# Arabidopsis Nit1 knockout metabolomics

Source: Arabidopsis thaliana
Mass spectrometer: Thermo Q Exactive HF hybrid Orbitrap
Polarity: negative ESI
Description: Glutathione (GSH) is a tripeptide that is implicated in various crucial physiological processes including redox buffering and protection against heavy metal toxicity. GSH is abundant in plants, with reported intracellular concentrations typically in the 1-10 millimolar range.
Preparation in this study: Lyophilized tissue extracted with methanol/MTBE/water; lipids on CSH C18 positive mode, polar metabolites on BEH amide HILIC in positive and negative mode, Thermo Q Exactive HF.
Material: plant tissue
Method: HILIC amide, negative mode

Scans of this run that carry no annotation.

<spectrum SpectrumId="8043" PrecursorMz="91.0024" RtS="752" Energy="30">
<mz>50.142 52.657 63.678 64.904 68.115 74.482 78.099 80.291 84.699</mz>
<abundance>9379 8329 9887 9164 9999 9979 8319 9916 9662</abundance>
</spectrum>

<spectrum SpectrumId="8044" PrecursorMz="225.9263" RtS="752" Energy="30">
<mz>61.987 225.926</mz>
<abundance>9999 5844</abundance>
</spectrum>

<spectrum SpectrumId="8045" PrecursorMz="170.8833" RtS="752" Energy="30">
<mz>61.987 124.890</mz>
<abundance>819 9999</abundance>
</spectrum>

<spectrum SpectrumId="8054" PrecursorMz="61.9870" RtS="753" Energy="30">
<mz>61.987</mz>
<abundance>9999</abundance>
</spectrum>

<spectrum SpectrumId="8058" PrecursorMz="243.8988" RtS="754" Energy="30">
<mz>61.987 103.919 149.912 151.916 197.906 215.920 243.899</mz>
<abundance>9999 717 382 417 4262 933 4194</abundance>
</spectrum>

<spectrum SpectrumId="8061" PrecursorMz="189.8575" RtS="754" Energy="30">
<mz>61.987 143.864 161.875 189.857</mz>
<abundance>1526 9999 4528 1450</abundance>
</spectrum>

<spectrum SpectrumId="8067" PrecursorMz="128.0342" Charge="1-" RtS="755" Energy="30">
<mz>50.483 52.898 58.692 61.818 73.395 94.312 98.915 102.681 128.034</mz>
<abundance>190 201 205 192 171 161 172 168 9999</abundance>
</spectrum>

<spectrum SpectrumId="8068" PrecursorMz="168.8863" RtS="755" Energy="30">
<mz>61.987 122.893</mz>
<abundance>887 9999</abundance>
</spectrum>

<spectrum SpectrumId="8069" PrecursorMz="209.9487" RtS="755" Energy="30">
<mz>61.987 209.949</mz>
<abundance>9999 7758</abundance>
</spectrum>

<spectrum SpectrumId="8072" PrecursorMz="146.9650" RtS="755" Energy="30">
<mz>61.987</mz>
<abundance>9999</abundance>
</spectrum>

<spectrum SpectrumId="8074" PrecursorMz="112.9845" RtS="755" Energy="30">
<mz>55.654 63.845 68.994</mz>
<abundance>2251 2400 9999</abundance>
</spectrum>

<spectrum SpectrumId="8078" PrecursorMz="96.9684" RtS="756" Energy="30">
<mz>78.958 96.968</mz>
<abundance>9999 1466</abundance>
</spectrum>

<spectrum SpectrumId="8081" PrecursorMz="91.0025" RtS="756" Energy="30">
<mz>68.505 74.279</mz>
<abundance>8589 9999</abundance>
</spectrum>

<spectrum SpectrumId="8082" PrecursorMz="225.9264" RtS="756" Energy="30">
<mz>61.987 225.926</mz>
<abundance>9999 6220</abundance>
</spectrum>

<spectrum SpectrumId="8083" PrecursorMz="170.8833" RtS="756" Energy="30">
<mz>61.987 124.890</mz>
<abundance>897 9999</abundance>
</spectrum>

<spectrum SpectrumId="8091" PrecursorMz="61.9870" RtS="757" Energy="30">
<mz>61.987</mz>
<abundance>9999</abundance>
</spectrum>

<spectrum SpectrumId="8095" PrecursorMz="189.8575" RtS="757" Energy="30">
<mz>61.987 143.864 161.875 189.858</mz>
<abundance>1467 9999 4802 1321</abundance>
</spectrum>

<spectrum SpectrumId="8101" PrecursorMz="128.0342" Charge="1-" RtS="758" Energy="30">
<mz>70.686 83.205 128.034</mz>
<abundance>193 187 9999</abundance>
</spectrum>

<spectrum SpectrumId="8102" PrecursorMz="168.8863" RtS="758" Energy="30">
<mz>61.987 122.893</mz>
<abundance>947 9999</abundance>
</spectrum>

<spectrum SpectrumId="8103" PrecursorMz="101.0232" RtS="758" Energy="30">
<mz>59.013 71.903 73.028 101.024</mz>
<abundance>7187 1437 9999 2561</abundance>
</spectrum>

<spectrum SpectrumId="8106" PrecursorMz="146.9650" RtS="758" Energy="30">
<mz>61.987</mz>
<abundance>9999</abundance>
</spectrum>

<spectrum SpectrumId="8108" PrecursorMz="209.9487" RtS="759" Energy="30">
<mz>61.987 209.949</mz>
<abundance>9999 7441</abundance>
</spectrum>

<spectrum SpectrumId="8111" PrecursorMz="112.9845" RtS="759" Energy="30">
<mz>68.994 77.103 93.031 97.046</mz>
<abundance>9999 6396 6054 6308</abundance>
</spectrum>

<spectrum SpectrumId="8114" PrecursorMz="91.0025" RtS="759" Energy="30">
<mz>59.078 80.387</mz>
<abundance>9999 7987</abundance>
</spectrum>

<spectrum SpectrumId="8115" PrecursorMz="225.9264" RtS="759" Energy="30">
<mz>61.987 225.926</mz>
<abundance>9999 6342</abundance>
</spectrum>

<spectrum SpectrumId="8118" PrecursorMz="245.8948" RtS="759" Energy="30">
<mz>61.987 199.901 245.895</mz>
<abundance>9999 4040 4155</abundance>
</spectrum>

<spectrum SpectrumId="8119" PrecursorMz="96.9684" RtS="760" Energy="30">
<mz>78.958 96.968</mz>
<abundance>9999 1754</abundance>
</spectrum>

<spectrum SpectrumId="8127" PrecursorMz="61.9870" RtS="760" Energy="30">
<mz>61.987</mz>
<abundance>9999</abundance>
</spectrum>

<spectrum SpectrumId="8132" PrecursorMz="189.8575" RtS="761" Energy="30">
<mz>61.987 143.864 161.875 189.858</mz>
<abundance>1777 9999 4792 1415</abundance>
</spectrum>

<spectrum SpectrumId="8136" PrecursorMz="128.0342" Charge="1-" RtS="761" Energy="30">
<mz>105.656 128.034</mz>
<abundance>192 9999</abundance>
</spectrum>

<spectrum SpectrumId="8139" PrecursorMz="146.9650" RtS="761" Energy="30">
<mz>61.987</mz>
<abundance>9999</abundance>
</spectrum>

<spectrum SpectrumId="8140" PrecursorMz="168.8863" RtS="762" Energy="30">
<mz>61.987 122.893</mz>
<abundance>914 9999</abundance>
</spectrum>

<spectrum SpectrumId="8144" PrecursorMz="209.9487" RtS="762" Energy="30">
<mz>61.987 209.949</mz>
<abundance>9999 7201</abundance>
</spectrum>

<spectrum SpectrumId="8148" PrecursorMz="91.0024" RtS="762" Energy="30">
<mz>64.748</mz>
<abundance>9999</abundance>
</spectrum>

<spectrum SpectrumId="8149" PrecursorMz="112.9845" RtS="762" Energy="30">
<mz>60.407 68.994 103.978</mz>
<abundance>5761 9999 6088</abundance>
</spectrum>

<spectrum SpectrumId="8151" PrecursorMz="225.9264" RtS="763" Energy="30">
<mz>61.987 225.926</mz>
<abundance>9999 6240</abundance>
</spectrum>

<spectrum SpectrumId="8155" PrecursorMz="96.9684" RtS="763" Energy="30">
<mz>78.958 96.969</mz>
<abundance>9999 1152</abundance>
</spectrum>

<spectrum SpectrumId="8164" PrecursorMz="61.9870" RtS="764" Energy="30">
<mz>61.987</mz>
<abundance>9999</abundance>
</spectrum>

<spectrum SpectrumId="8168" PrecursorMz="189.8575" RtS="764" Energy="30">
<mz>61.987 143.864 161.875 189.858</mz>
<abundance>1559 9999 4863 1501</abundance>
</spectrum>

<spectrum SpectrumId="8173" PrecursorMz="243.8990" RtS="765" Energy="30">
<mz>61.987 103.919 151.915 197.906 213.796 215.920 243.899</mz>
<abundance>9999 466 405 4934 453 629 4509</abundance>
</spectrum>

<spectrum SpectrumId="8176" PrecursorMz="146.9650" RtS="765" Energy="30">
<mz>61.987</mz>
<abundance>9999</abundance>
</spectrum>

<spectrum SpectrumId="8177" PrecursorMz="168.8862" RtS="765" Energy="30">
<mz>61.987 122.893</mz>
<abundance>897 9999</abundance>
</spectrum>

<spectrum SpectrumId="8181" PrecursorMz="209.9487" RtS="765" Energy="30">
<mz>61.987 209.949</mz>
<abundance>9999 7441</abundance>
</spectrum>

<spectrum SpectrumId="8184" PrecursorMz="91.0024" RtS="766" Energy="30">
<mz>69.988 79.664 87.013</mz>
<abundance>7612 9325 9999</abundance>
</spectrum>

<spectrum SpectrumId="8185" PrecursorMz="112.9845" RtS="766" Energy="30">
<mz>50.550 68.995 78.708 92.849</mz>
<abundance>5786 9999 6533 6039</abundance>
</spectrum>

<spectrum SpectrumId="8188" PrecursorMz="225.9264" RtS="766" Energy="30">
<mz>61.987 225.926</mz>
<abundance>9999 6186</abundance>
</spectrum>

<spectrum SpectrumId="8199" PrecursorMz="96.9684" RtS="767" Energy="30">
<mz>78.958 96.969</mz>
<abundance>9999 1628</abundance>
</spectrum>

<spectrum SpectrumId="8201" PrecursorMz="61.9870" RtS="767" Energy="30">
<mz>61.987</mz>
<abundance>9999</abundance>
</spectrum>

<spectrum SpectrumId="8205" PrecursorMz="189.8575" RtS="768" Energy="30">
<mz>61.987 143.864 161.875 189.858</mz>
<abundance>1539 9999 4682 1423</abundance>
</spectrum>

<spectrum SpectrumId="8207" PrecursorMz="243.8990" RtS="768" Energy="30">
<mz>61.987 103.919 151.915 197.906 215.921 243.900</mz>
<abundance>9999 518 329 4289 517 3964</abundance>
</spectrum>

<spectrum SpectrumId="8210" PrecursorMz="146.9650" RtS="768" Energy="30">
<mz>61.987</mz>
<abundance>9999</abundance>
</spectrum>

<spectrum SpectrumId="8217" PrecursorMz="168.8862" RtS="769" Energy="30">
<mz>61.987 122.893</mz>
<abundance>958 9999</abundance>
</spectrum>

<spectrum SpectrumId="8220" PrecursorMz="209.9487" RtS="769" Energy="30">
<mz>61.987 209.949</mz>
<abundance>9999 7421</abundance>
</spectrum>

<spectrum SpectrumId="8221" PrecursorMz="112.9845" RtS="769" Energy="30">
<mz>54.258 68.994 75.142 89.210 92.660</mz>
<abundance>6928 9999 5756 6035 6176</abundance>
</spectrum>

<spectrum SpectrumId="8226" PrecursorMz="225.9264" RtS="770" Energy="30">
<mz>61.987 225.926</mz>
<abundance>9999 5688</abundance>
</spectrum>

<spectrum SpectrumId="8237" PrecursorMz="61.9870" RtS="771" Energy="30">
<mz>61.987</mz>
<abundance>9999</abundance>
</spectrum>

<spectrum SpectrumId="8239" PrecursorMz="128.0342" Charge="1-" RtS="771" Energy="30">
<mz>128.034</mz>
<abundance>9999</abundance>
</spectrum>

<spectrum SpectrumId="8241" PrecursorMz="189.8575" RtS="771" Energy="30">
<mz>61.987 143.864 161.875 189.858</mz>
<abundance>1770 9999 5107 1633</abundance>
</spectrum>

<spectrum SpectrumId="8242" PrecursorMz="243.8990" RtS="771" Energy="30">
<mz>61.987 103.919 151.914 197.906 215.920 243.899</mz>
<abundance>9999 381 371 4323 532 4367</abundance>
</spectrum>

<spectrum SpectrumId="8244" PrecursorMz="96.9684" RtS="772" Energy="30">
<mz>78.958 96.968</mz>
<abundance>9999 1140</abundance>
</spectrum>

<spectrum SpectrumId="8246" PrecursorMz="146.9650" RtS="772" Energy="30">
<mz>61.987</mz>
<abundance>9999</abundance>
</spectrum>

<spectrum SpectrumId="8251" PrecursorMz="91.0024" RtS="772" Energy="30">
<mz>64.373 69.242</mz>
<abundance>9887 9999</abundance>
</spectrum>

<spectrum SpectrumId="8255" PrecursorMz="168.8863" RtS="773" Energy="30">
<mz>61.987 122.893</mz>
<abundance>914 9999</abundance>
</spectrum>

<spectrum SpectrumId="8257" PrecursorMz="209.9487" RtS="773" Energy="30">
<mz>61.987 209.949</mz>
<abundance>9999 7372</abundance>
</spectrum>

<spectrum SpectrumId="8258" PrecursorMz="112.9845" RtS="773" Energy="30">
<mz>63.146 68.994 70.628</mz>
<abundance>9023 9999 7192</abundance>
</spectrum>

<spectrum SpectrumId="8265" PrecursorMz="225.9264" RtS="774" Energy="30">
<mz>61.987 225.926</mz>
<abundance>9999 5839</abundance>
</spectrum>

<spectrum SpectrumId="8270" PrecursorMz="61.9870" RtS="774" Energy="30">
<mz>61.987</mz>
<abundance>9999</abundance>
</spectrum>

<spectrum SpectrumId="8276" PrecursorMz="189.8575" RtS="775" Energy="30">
<mz>61.987 143.864 161.875 189.858</mz>
<abundance>1540 9999 5029 1535</abundance>
</spectrum>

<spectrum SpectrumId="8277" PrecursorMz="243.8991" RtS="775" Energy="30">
<mz>61.987 103.919 151.914 197.906 215.920 243.899</mz>
<abundance>9999 388 304 4494 454 3977</abundance>
</spectrum>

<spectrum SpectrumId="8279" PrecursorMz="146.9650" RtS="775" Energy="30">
<mz>61.987</mz>
<abundance>9999</abundance>
</spectrum>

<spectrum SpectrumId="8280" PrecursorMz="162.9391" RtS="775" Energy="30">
<mz>61.987</mz>
<abundance>9999</abundance>
</spectrum>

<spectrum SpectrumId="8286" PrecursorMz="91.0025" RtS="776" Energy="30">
<mz>50.508 63.922 86.257</mz>
<abundance>9282 8881 9999</abundance>
</spectrum>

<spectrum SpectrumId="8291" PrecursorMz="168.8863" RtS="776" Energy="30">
<mz>61.987 122.893</mz>
<abundance>915 9999</abundance>
</spectrum>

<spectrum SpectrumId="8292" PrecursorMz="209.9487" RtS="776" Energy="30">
<mz>61.987 209.949</mz>
<abundance>9999 7123</abundance>
</spectrum>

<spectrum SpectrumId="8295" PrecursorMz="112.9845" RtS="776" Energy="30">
<mz>50.411 59.288 68.994 76.734 85.470 97.613</mz>
<abundance>4467 4626 9999 5156 5375 4357</abundance>
</spectrum>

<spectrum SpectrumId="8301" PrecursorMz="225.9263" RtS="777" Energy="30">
<mz>61.987 225.926</mz>
<abundance>9999 5331</abundance>
</spectrum>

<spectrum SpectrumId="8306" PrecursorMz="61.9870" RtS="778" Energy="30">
<mz>61.987</mz>
<abundance>9999</abundance>
</spectrum>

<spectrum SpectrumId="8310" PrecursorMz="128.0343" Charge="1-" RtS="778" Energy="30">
<mz>53.344 128.034</mz>
<abundance>199 9999</abundance>
</spectrum>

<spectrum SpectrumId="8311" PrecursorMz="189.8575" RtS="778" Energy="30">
<mz>61.987 143.864 161.875 189.858</mz>
<abundance>1528 9999 4819 1578</abundance>
</spectrum>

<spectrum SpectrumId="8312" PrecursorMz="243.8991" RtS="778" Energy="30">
<mz>61.987 103.919 197.906 215.920 243.899</mz>
<abundance>9999 370 4289 319 4331</abundance>
</spectrum>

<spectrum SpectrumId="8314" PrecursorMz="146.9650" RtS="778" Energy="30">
<mz>61.987</mz>
<abundance>9999</abundance>
</spectrum>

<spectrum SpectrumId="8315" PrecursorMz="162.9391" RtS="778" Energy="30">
<mz>61.987</mz>
<abundance>9999</abundance>
</spectrum>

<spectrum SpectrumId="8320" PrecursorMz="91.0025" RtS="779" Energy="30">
<mz>50.830 57.679 64.545 66.499</mz>
<abundance>7172 9999 7114 7509</abundance>
</spectrum>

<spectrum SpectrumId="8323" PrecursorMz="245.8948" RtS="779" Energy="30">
<mz>61.987 199.901 245.895</mz>
<abundance>9999 4191 3535</abundance>
</spectrum>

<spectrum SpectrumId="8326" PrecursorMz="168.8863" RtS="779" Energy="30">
<mz>61.987 122.893</mz>
<abundance>926 9999</abundance>
</spectrum>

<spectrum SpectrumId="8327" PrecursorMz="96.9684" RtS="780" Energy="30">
<mz>78.958 96.968</mz>
<abundance>9999 1461</abundance>
</spectrum>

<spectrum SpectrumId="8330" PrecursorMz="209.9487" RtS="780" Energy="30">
<mz>61.987 209.949</mz>
<abundance>9999 7900</abundance>
</spectrum>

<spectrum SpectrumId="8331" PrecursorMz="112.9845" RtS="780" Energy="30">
<mz>56.273 68.994 90.749</mz>
<abundance>6962 9999 7240</abundance>
</spectrum>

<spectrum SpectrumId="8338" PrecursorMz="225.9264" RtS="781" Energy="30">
<mz>61.987 225.926</mz>
<abundance>9999 6166</abundance>
</spectrum>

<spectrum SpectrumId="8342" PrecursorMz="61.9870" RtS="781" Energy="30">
<mz>61.987</mz>
<abundance>9999</abundance>
</spectrum>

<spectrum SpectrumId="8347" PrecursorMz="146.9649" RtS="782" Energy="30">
<mz>61.987</mz>
<abundance>9999</abundance>
</spectrum>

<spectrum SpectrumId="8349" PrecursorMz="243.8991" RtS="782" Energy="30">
<mz>61.987 151.914 197.906 215.919 243.899</mz>
<abundance>9999 388 4423 339 4077</abundance>
</spectrum>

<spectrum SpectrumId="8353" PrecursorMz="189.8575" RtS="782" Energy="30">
<mz>61.987 143.864 161.875 189.857</mz>
<abundance>1566 9999 4814 1401</abundance>
</spectrum>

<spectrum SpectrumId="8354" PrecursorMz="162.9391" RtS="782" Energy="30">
<mz>61.987</mz>
<abundance>9999</abundance>
</spectrum>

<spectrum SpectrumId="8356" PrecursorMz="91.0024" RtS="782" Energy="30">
<mz>61.940 65.981 70.077 83.931 87.004 87.948 89.113</mz>
<abundance>8442 7719 9999 7885 7948 8661 8388</abundance>
</spectrum>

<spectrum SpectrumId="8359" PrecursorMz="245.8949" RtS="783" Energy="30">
<mz>61.987 199.901 245.895</mz>
<abundance>9999 3625 3635</abundance>
</spectrum>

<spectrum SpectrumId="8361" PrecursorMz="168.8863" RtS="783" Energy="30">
<mz>61.987 122.893</mz>
<abundance>991 9999</abundance>
</spectrum>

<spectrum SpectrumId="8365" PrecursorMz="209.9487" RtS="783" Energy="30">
<mz>61.987 209.949</mz>
<abundance>9999 7148</abundance>
</spectrum>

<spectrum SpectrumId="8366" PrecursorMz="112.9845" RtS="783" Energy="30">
<mz>51.072 62.596 64.425 68.994</mz>
<abundance>4143 4128 3901 9999</abundance>
</spectrum>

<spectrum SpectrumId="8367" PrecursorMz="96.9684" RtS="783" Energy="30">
<mz>78.958 96.968</mz>
<abundance>9999 929</abundance>
</spectrum>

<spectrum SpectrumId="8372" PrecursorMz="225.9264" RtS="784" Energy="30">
<mz>61.987 225.926</mz>
<abundance>9999 6142</abundance>
</spectrum>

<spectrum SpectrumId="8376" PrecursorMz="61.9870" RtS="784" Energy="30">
<mz>61.987</mz>
<abundance>9999</abundance>
</spectrum>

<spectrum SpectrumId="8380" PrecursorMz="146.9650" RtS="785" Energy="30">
<mz>61.987</mz>
<abundance>9999</abundance>
</spectrum>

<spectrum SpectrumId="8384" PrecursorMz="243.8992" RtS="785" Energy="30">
<mz>61.987 197.906 215.920 243.899</mz>
<abundance>9999 4533 311 3903</abundance>
</spectrum>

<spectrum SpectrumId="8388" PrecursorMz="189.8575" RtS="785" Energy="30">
<mz>61.987 143.864 161.875 189.858</mz>
<abundance>1531 9999 4731 1692</abundance>
</spectrum>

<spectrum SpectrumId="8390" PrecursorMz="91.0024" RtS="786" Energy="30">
<mz>62.626 71.798</mz>
<abundance>9999 8080</abundance>
</spectrum>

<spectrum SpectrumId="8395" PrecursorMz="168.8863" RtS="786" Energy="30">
<mz>61.987 122.893</mz>
<abundance>1010 9999</abundance>
</spectrum>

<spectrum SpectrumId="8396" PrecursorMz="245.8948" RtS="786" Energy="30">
<mz>61.987 199.902 245.894</mz>
<abundance>9999 3833 3830</abundance>
</spectrum>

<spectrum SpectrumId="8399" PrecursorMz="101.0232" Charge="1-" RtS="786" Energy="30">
<mz>59.012 73.028 79.956 101.023</mz>
<abundance>6860 9999 1634 1799</abundance>
</spectrum>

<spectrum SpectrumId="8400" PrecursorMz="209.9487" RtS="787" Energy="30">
<mz>61.987 209.949</mz>
<abundance>9999 7729</abundance>
</spectrum>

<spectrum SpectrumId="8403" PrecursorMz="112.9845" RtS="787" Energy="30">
<mz>50.213 57.670 63.676 65.218 66.219 68.994 70.414 77.839 96.782 100.038</mz>
<abundance>6611 6498 7280 6493 6308 9999 6122 6850 6147 6235</abundance>
</spectrum>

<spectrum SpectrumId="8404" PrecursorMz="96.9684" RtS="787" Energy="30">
<mz>78.958 96.968</mz>
<abundance>9999 1348</abundance>
</spectrum>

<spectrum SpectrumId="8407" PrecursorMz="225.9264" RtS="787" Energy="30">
<mz>61.987 225.926</mz>
<abundance>9999 6152</abundance>
</spectrum>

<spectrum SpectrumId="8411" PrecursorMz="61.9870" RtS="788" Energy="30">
<mz>61.987</mz>
<abundance>9999</abundance>
</spectrum>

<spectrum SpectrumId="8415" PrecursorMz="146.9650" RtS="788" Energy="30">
<mz>61.987</mz>
<abundance>9999</abundance>
</spectrum>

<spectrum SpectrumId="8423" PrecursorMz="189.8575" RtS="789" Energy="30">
<mz>61.987 143.864 161.875 189.858</mz>
<abundance>1498 9999 4697 1400</abundance>
</spectrum>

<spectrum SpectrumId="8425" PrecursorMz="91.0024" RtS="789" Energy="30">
<mz>50.131 52.245 54.547 55.795 59.506 81.392</mz>
<abundance>7657 9426 8910 8316 9999 8180</abundance>
</spectrum>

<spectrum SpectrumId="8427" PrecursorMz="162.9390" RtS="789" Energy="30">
<mz>61.987</mz>
<abundance>9999</abundance>
</spectrum>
